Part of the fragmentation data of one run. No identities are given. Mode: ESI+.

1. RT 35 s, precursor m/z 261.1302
60-100%: 104.9563, 131.0849, 154.9670
25-60%: 102.0483, 105.0597, 109.0189, 114.0334
5-25%: 129.0730

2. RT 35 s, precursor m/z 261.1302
60-100%: 127.0063
25-60%: 107.1279, 111.1026, 129.1040
5-25%: 132.0612, 257.0853
0-5%: 127.0341

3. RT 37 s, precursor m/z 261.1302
60-100%: 103.0610
25-60%: 104.9532, 109.0180, 142.0029, 145.1537, 204.1660
5-25%: 112.9786, 127.0311, 140.9696, 142.9770, 146.0348
0-5%: 191.0934

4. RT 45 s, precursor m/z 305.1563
60-100%: 101.9862, 172.0392
25-60%: 144.0465, 146.0584, 159.0725, 260.1008
5-25%: 135.9254, 146.0954, 156.0026, 173.0654, 185.0380, 243.0810
0-5%: 236.0706

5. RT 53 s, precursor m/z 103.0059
60-100%: 100.9318

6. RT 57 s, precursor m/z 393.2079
60-100%: 393.2103
5-25%: 133.0629, 192.8591, 256.1003
0-5%: 185.8946

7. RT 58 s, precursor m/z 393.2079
60-100%: 192.0493
25-60%: 150.9508, 167.0227, 186.0923, 262.9815
5-25%: 155.8823, 252.0523

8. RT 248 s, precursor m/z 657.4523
60-100%: 657.4550
0-5%: 200.8663, 375.1957, 391.2804, 653.7166

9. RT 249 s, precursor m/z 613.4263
60-100%: 613.4265
0-5%: 199.0114, 251.1651, 331.1643, 611.7028

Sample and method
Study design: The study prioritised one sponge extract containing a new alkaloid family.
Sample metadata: method: UPLC-QTOF MS/MS, Agilent 6545; run type: standard
Project: Marine Specimens Lab
